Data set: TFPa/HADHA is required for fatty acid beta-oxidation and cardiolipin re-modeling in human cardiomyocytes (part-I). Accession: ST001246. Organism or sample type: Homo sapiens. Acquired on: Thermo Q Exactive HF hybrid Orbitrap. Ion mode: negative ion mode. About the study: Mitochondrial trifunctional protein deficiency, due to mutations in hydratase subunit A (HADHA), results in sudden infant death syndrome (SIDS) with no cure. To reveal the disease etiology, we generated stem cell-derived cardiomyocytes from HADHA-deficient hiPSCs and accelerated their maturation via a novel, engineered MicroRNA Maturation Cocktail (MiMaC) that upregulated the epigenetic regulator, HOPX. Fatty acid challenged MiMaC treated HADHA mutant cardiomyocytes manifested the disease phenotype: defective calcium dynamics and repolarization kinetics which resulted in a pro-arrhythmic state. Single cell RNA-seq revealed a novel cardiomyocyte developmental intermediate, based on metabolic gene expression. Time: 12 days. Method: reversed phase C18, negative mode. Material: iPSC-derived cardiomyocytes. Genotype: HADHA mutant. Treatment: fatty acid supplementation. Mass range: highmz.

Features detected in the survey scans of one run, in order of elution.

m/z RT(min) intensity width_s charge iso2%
1678.2502 6.69 2.7e4 5 1 -
1593.2697 6.69 1.5e5 4 1 56
1675.2734 6.69 3.6e4 3 1 73
1622.2565 6.69 2.8e4 3 - -
1213.7616 6.69 2.3e4 7 1 -
1562.1896 6.69 5.0e4 4 1 -
1584.1697 6.70 3.3e4 3 1 -
1564.2007 6.70 2.8e4 4 1 -
1353.8634 6.73 2.2e4 4 1 -
1586.2714 6.74 4.8e4 4 - -
1212.8225 6.75 3.4e4 4 - -
1568.1618 6.76 4.3e4 3 1 -
1546.1817 6.77 7.1e4 3 1 47
1587.2787 6.77 8.7e4 3 1 33
1658.1591 6.77 2.5e4 2 1 -
1550.1495 6.77 2.3e4 3 1 53
1606.2572 6.78 5.6e4 3 1 -
1427.1294 6.78 8.6e4 3 1 61
1669.1529 6.78 5.8e4 5 1 43
1642.1285 6.78 4.9e4 6 1 110
1652.1523 6.78 4.1e4 5 - -
1462.2203 6.78 4.0e4 2 1 47
1654.2520 6.78 3.9e4 3 1 69
1679.2896 6.78 3.6e4 3 - -
1664.2683 6.78 3.5e4 4 1 -
1622.2568 6.78 3.5e4 3 1 68
1572.1881 6.78 3.4e4 4 1 54
1279.9059 6.78 3.3e4 3 1 -
1613.2975 6.78 3.3e4 4 - -
1541.2187 6.78 3.2e4 4 1 83
1528.1699 6.78 3.0e4 3 1 52
1680.2722 6.78 2.4e4 3 1 35
1625.1647 6.78 2.4e4 5 - -
1618.2824 6.78 2.3e4 2 - -
1505.0974 6.78 2.3e4 6 - -
1524.1775 6.78 2.2e4 3 1 63
1499.1743 6.78 2.2e4 4 1 82
1653.2548 6.78 2.1e4 3 - -
1608.2757 6.80 1.8e5 5 - -
1660.1559 6.80 5.9e4 5 1 65
1647.1562 6.80 3.4e4 4 1 -
1754.2695 6.80 3.2e4 5 - -
1683.3886 6.80 3.1e4 4 1 62
1602.1785 6.80 1.0e5 5 1 -
1649.2590 6.80 6.8e4 6 1 65
1676.2684 6.80 4.6e4 6 1 -
1653.1500 6.80 3.4e4 5 1 -
1740.2570 6.80 2.1e4 3 - -
1363.8829 6.80 2.0e5 5 1 38
1609.2784 6.80 1.9e5 5 1 20
1672.2699 6.80 1.7e5 4 1 65
1569.2694 6.80 1.4e5 4 1 47
1423.9058 6.80 1.0e5 4 1 37
1666.1700 6.80 7.7e4 5 1 84
1409.8883 6.80 4.0e4 5 1 43
1366.1597 6.80 3.0e4 4 1 35
1463.9600 6.80 2.6e4 8 1 -
1570.1522 6.81 3.6e4 7 1 -
1631.2094 6.82 3.5e4 3 - -
1658.2568 6.82 4.8e4 4 1 54
1588.1942 6.83 1.3e5 5 1 -
1400.1799 6.83 1.1e5 3 1 44
1616.2811 6.83 8.6e4 5 1 -
1675.2736 6.83 6.6e4 5 - -
1557.2530 6.83 6.5e4 4 1 -
1392.1748 6.83 2.9e4 4 1 47
1755.2735 6.83 2.9e4 5 1 43
1618.3322 6.83 5.9e4 4 1 -
1630.2035 6.83 3.1e4 4 - -
1633.2717 6.84 5.7e4 3 1 33
1610.1798 6.84 4.0e4 6 1 64
1626.1760 6.84 3.2e4 4 1 -
1604.1881 6.85 8.6e4 6 1 -
1646.2608 6.85 8.6e4 4 1 93
1481.9057 6.85 6.2e4 4 - -
1629.3103 6.85 3.4e4 2 1 32
1622.2001 6.85 3.3e4 3 1 -
1632.2650 6.85 4.9e4 2 - -
1405.8558 6.86 1.6e5 4 1 37
1402.8678 6.86 9.3e4 4 1 11
1487.8597 6.86 3.6e4 3 - -
1624.2125 6.86 3.0e4 2 - -
1451.8616 6.86 9.2e4 4 1 36
1395.8260 6.86 5.3e4 3 1 -
1479.8939 6.86 1.4e5 4 1 -
1455.8511 6.86 8.1e4 3 1 70
1359.8478 6.86 7.4e4 4 1 31
1628.1897 6.86 2.3e4 4 1 -
1501.8768 6.87 4.2e4 3 1 32
1482.8724 6.87 4.1e4 4 1 28
1441.8398 6.87 4.0e4 3 1 50
1488.8621 6.87 3.5e4 3 1 24
1497.8544 6.87 2.5e4 4 1 49
1431.8021 6.87 2.4e4 3 1 91
1426.1991 6.88 3.1e4 4 - -
1581.2661 6.88 2.5e4 2 - -
1581.2799 6.90 2.3e4 2 - -
1427.2046 6.90 2.8e4 4 - -
1428.2129 6.91 4.0e4 3 1 40
1566.2193 6.93 2.4e4 3 - -
1220.8300 7.01 3.2e4 4 1 -
1252.7729 7.02 4.8e4 4 - -
1217.7971 7.03 6.8e4 4 1 -
1278.8277 7.03 4.5e4 4 - -
1299.8011 7.03 3.5e4 4 1 -
1358.8228 7.03 3.3e4 4 - -
1254.7747 7.03 3.1e4 4 - -
1345.8082 7.03 2.4e4 4 1 -
1279.7854 7.03 2.4e4 3 - -
1276.8162 7.03 1.6e5 4 1 -
1262.7998 7.03 1.1e5 4 1 29
1216.7942 7.03 9.8e4 4 - -
1298.7977 7.03 4.5e4 4 - -
1253.7767 7.03 3.5e4 4 - -
1359.8238 7.03 2.4e4 3 - -
1344.8053 7.04 3.3e4 4 - -
1284.7802 7.04 3.0e4 4 1 30
1202.7784 7.04 2.4e4 4 - -
1239.2819 7.05 6.3e4 3 1 60
1264.3017 7.05 5.8e4 3 1 -
1247.3120 7.05 4.8e4 3 1 -
1237.2830 7.05 4.0e4 3 1 -
1892.3876 7.06 4.0e4 3 1 66
1339.8838 7.06 3.3e4 5 1 34
1539.1839 7.08 2.3e4 4 - -
1620.1558 7.08 2.2e4 4 - -
1488.1763 7.08 3.7e4 3 1 48
1510.1570 7.08 3.6e4 3 - -
1622.1574 7.08 2.4e4 4 - -
1514.1915 7.09 1.4e5 3 1 47
1536.1730 7.09 1.1e5 3 1 55
1422.2255 7.09 3.3e4 3 - -
1511.1606 7.09 3.3e4 4 - -
1621.1540 7.09 3.2e4 4 - -
1594.1326 7.09 2.9e4 3 1 82
1590.2204 7.11 5.6e4 3 1 -
1612.2052 7.11 4.7e4 3 1 55
1540.2049 7.11 3.6e4 4 1 -
1423.2288 7.11 2.9e4 3 1 -
1562.1879 7.11 2.7e4 4 1 101
1592.2296 7.11 2.9e4 4 1 14
1656.2700 7.20 2.5e4 5 1 -
1681.2963 7.20 2.2e4 4 1 72
1700.4003 7.21 4.4e4 3 1 68
1782.4076 7.21 2.2e4 3 1 -
1714.4179 7.22 7.4e4 3 1 66
1571.2852 7.22 5.4e4 3 1 -
1600.3122 7.22 4.6e4 5 - -
1679.2912 7.22 2.9e4 4 1 -
1655.2700 7.23 3.1e4 5 - -
1597.2998 7.23 1.7e5 4 1 62
1557.3069 7.23 2.7e4 4 1 -
1852.4087 7.23 2.5e4 4 1 109
1787.3813 7.23 2.3e4 4 - -
1770.4054 7.23 1.6e5 4 1 75
1717.3872 7.23 5.7e4 4 1 64
1544.2969 7.23 4.9e4 4 - -
1623.3161 7.23 4.6e4 7 - -
1628.3804 7.23 4.0e4 4 1 -
1603.2365 7.23 3.3e4 6 - -
1832.3656 7.23 3.1e4 4 - -
1846.3851 7.23 2.3e4 4 - -
1793.3952 7.23 2.3e4 4 - -
1664.3566 7.23 1.8e5 4 - -
1666.3617 7.23 1.5e5 4 - -
1742.3728 7.23 6.7e4 4 - -
1838.3929 7.23 6.3e4 4 - -
1840.3947 7.23 4.7e4 4 - -
1710.3878 7.23 3.9e4 4 - -
1744.3883 7.24 5.7e4 4 - -
1824.3702 7.24 4.7e4 4 1 66
1775.3796 7.24 4.2e4 5 - -
1760.3791 7.24 3.7e4 4 - -
1697.3715 7.24 2.1e4 4 - -
1630.3846 7.25 2.5e4 4 1 -
1667.3628 7.25 1.0e5 4 1 17
1759.3889 7.25 7.4e4 4 - -
1543.2944 7.25 5.3e4 4 - -
1841.3805 7.25 3.2e4 4 1 -
1855.3848 7.25 2.8e4 5 1 64
1833.3696 7.25 2.7e4 4 - -
1545.3006 7.25 2.5e4 4 - -
1778.3696 7.25 2.5e4 4 1 59
1786.3792 7.25 2.4e4 4 - -
1696.3676 7.25 2.3e4 4 - -
1788.3667 7.25 2.2e4 4 1 -
1733.4316 7.25 2.2e4 4 - -
1665.3615 7.25 1.9e5 4 - -
1743.3783 7.25 7.9e4 4 - -
1774.3843 7.25 6.7e4 4 - -
1839.3957 7.25 6.5e4 4 - -
1746.3632 7.25 6.2e4 4 1 99
1711.3876 7.25 4.8e4 4 1 64
1792.3928 7.25 2.9e4 4 - -
1745.3983 7.25 2.6e4 4 - -
1776.3672 7.25 2.6e4 5 - -
1795.3756 7.25 2.2e4 5 - -
1750.3449 7.26 4.2e4 5 1 -
1714.3842 7.26 2.1e4 1 1 -
1604.2419 7.27 3.2e4 6 1 22
1828.3611 7.27 2.3e4 4 1 98
1624.3199 7.28 4.9e4 7 1 -
1448.2409 7.45 4.9e4 3 1 53
1474.2571 7.45 3.0e4 2 1 49
1365.8988 7.45 6.0e4 4 1 39
1425.9233 7.46 2.7e4 4 1 -
1294.2372 7.47 1.9e5 3 1 47
1330.2128 7.47 1.9e5 4 1 69
1354.2580 7.47 9.3e4 3 1 52
1458.3123 7.47 4.3e4 2 1 48
1622.3738 7.47 3.9e4 3 1 63
1340.2415 7.47 3.6e4 3 1 42
1304.1977 7.49 1.0e5 3 1 -
1268.2215 7.49 9.7e4 3 1 42
1328.2430 7.49 4.2e4 3 1 -
1325.3278 7.49 3.1e4 3 - -
1306.2007 7.50 7.0e4 3 1 23
1322.3303 7.50 5.2e4 3 1 81
1321.3295 7.50 3.8e4 3 - -
1338.3201 7.50 3.1e4 3 1 -
1313.3001 7.50 2.7e4 4 - -
1341.3203 7.51 3.0e4 3 - -
1278.1814 7.51 2.4e4 3 1 68
1367.9045 7.59 8.5e4 5 1 41
1389.8859 7.59 3.1e4 5 1 60
1418.9235 7.63 4.1e4 6 - -
1417.9188 7.64 5.1e4 6 - -
1393.9197 7.67 9.3e4 9 1 38
1415.9004 7.67 3.2e4 8 1 -
1387.3198 7.91 5.8e4 3 1 69
1412.3404 7.91 4.8e4 3 1 -
1343.9046 7.91 4.5e4 5 1 -
1385.3205 7.91 3.3e4 3 1 -
1397.3481 7.93 4.6e4 2 1 57
1395.3493 7.93 3.3e4 2 1 -
1526.8975 7.94 2.6e4 8 - -
1433.9540 7.94 3.6e4 4 1 48
1441.9160 7.97 1.9e5 6 1 -
1391.9008 7.97 1.7e5 5 1 -
1334.0304 7.98 3.2e4 3 2 -
1373.0503 7.98 2.8e4 4 - -
1309.0260 7.98 2.7e4 3 2 -
1524.9189 7.98 2.7e4 5 - -
1872.6998 7.98 2.6e4 3 - -
1517.9489 7.99 9.4e4 6 1 -
1330.0571 7.99 9.3e4 4 1 44
1549.9334 7.99 7.1e4 6 1 -
1535.9233 7.99 3.5e4 4 1 49
1873.7015 7.99 3.4e4 3 1 -
1347.0411 8.00 9.7e4 3 2 -
1521.8876 8.00 2.5e4 3 - -
1275.3414 8.00 2.8e4 3 1 110
1634.3180 8.00 3.6e4 3 2 -
1575.9105 8.00 2.2e4 2 - -
1487.9054 8.00 3.1e4 4 - -
1485.9041 8.02 9.3e4 4 1 -
1582.9277 8.02 5.8e4 4 - -
1567.9027 8.02 5.4e4 4 1 -
1522.8891 8.02 2.9e4 3 - -
1433.8796 8.02 2.8e4 3 1 -
1373.5567 8.02 2.6e4 4 - -
1557.8812 8.02 2.2e4 4 1 -
1439.8959 8.02 6.5e4 3 - -
1475.8751 8.03 7.7e4 3 1 70
1581.9247 8.03 6.1e4 3 - -
1335.0400 8.03 5.7e4 2 2 -
1360.0491 8.03 3.7e4 2 2 -
1631.9304 8.03 2.4e4 2 1 -
1374.0598 8.03 2.3e4 3 - -
1647.8244 8.03 2.2e4 1 1 -
1575.9511 8.04 1.6e5 5 1 70
1657.9521 8.04 5.5e4 2 1 38
1597.9314 8.04 4.1e4 1 - -
1480.8961 8.04 3.2e4 3 1 -
1396.1364 8.04 3.1e4 2 - -
1661.9177 8.04 3.0e4 2 - -
1604.9286 8.04 3.0e4 2 - -
1637.9116 8.04 2.6e4 2 1 34
1663.9251 8.04 2.4e4 2 - -
1543.9423 8.04 2.3e4 5 1 -
1665.9025 8.04 2.1e4 3 1 -
1551.9056 8.04 1.1e5 3 1 69
1643.9299 8.04 2.8e4 2 1 -
1612.8993 8.04 2.6e4 2 1 -
1578.9325 8.05 9.9e4 4 - -
1585.8958 8.05 5.8e4 3 - -
1571.9423 8.05 5.1e4 4 - -
1651.9376 8.05 4.1e4 3 1 -
1675.9237 8.05 3.8e4 4 - -
1683.9240 8.05 2.4e4 2 - -
1689.9369 8.05 2.2e4 1 - -
1607.9391 8.05 1.4e5 4 - -
1561.9430 8.05 6.9e4 2 - -
1515.9282 8.05 6.3e4 4 1 -
1610.9137 8.05 5.3e4 4 - -
1471.7460 8.05 5.2e4 4 - -
1623.9067 8.05 4.9e4 1 1 -
1557.9389 8.05 4.9e4 3 - -
1629.9206 8.05 4.8e4 2 1 -
1580.9195 8.05 4.6e4 4 - -
1633.9098 8.05 4.1e4 2 - -
1573.9047 8.05 3.9e4 2 - -
1598.9289 8.05 3.3e4 2 - -
1635.9132 8.05 3.2e4 1 - -
1670.9151 8.05 3.1e4 3 - -
1540.8980 8.05 2.8e4 1 - -
1379.9918 8.05 2.4e4 9 - -
1736.2117 8.05 3.4e4 1 1 73
1562.9383 8.06 7.3e4 4 - -
1595.9300 8.06 5.3e4 4 1 -
1611.9076 8.06 3.7e4 2 - -
1443.7182 8.06 3.5e4 2 - -
1669.9065 8.06 2.4e4 3 - -
1541.9037 8.06 6.1e4 4 - -
1524.8818 8.07 4.8e4 4 - -
1592.9195 8.07 2.9e4 2 - -
1545.8775 8.07 3.5e4 3 - -
1676.9243 8.07 3.4e4 2 1 -
1440.9088 8.08 7.7e4 7 2 -
1588.9022 8.08 6.4e4 4 - -
1533.9168 8.08 2.6e4 1 - -
1601.9186 8.08 1.2e5 4 - -
1423.7477 8.08 1.0e5 4 - -
1570.9485 8.08 1.0e5 4 - -
1421.6821 8.08 9.6e4 4 - -
1505.8919 8.08 8.3e4 5 - -
1603.9279 8.08 7.5e4 2 - -
1583.8941 8.08 6.9e4 2 1 -
1538.8922 8.08 4.5e4 1 1 -
1563.9326 8.08 4.0e4 1 - -
1629.9163 8.08 3.5e4 3 - -
1497.8882 8.08 3.1e4 1 1 -
1593.9200 8.09 1.4e5 4 1 -
1466.4318 8.09 5.4e4 4 - -
1406.9238 8.09 4.3e4 2 1 -
1506.9246 8.09 1.8e5 3 1 41
1459.8996 8.09 1.6e5 4 1 41
1608.9414 8.09 1.4e5 4 - -
1569.9434 8.09 1.3e5 5 - -
1602.9235 8.09 1.1e5 4 - -
1422.2155 8.09 1.0e5 4 - -
1587.8969 8.09 7.2e4 4 - -
1556.9339 8.09 6.6e4 3 - -
1544.8673 8.09 4.5e4 1 - -
1442.4275 8.09 4.4e4 3 - -
1558.9357 8.09 3.7e4 1 - -
1522.8730 8.10 1.0e5 5 1 -
1454.4309 8.10 1.3e5 3 - -
1554.9375 8.10 1.2e5 1 - -
1454.9331 8.10 9.3e4 1 - -
1533.9412 8.10 7.0e4 2 - -
1633.9511 8.11 5.2e4 1 1 -
1619.9409 8.11 5.1e4 1 - -
1491.9308 8.11 8.9e4 2 1 -
1627.9380 8.11 8.4e4 2 1 -
1420.9517 8.12 1.5e5 2 - -
1433.9326 8.12 1.3e5 2 - -
1488.9278 8.12 1.0e5 1 - -
1539.9325 8.12 1.0e5 2 - -
1373.6206 8.12 7.6e4 2 - -
1563.8934 8.12 7.1e4 1 - -
1531.9152 8.12 5.2e4 3 - -
1476.4225 8.13 1.4e5 3 - -
1374.1161 8.13 1.0e5 2 - -
1487.9293 8.15 1.9e5 5 - -
1459.9423 8.15 1.8e5 3 - -
1529.9642 8.15 1.8e5 2 - -
1418.9293 8.15 1.8e5 4 - -
1469.4415 8.15 1.4e5 6 1 -
1404.9182 8.15 1.3e5 6 - -
1454.9739 8.15 1.8e5 2 - -
1563.8968 8.15 1.7e5 4 - -
1390.8938 8.15 1.4e5 3 - -
1449.3650 8.15 1.2e5 2 - -
1460.4590 8.15 1.2e5 5 - -
1477.4336 8.17 1.3e5 2 2 -
1383.6225 8.17 7.4e4 1 - -
1459.4487 8.17 1.7e5 7 - -
1530.9520 8.17 1.4e5 6 - -
1524.9881 8.17 6.7e4 3 - -
1628.9375 8.20 1.6e5 4 - -
1620.9339 8.20 1.3e5 3 - -
1509.9364 8.20 7.2e4 2 - -
1567.9196 8.20 1.0e5 2 1 -
1619.9368 8.21 1.6e5 3 - -
1634.9565 8.21 1.6e5 3 - -
1627.9418 8.21 1.5e5 3 - -
1614.9150 8.21 1.5e5 1 - -
1531.9123 8.21 1.4e5 2 - -
1411.9595 8.21 1.3e5 5 - -
1613.9311 8.21 1.1e5 2 - -
1629.9350 8.21 1.1e5 2 - -
1470.4630 8.21 1.0e5 1 - -
1595.9738 8.21 8.8e4 2 1 -
1488.9262 8.21 8.7e4 2 - -
1621.9534 8.21 7.6e4 2 - -
1458.9586 8.21 7.6e4 2 - -
1477.4255 8.21 6.5e4 2 - -
1522.8777 8.21 5.4e4 2 - -
1651.9143 8.21 4.8e4 2 - -
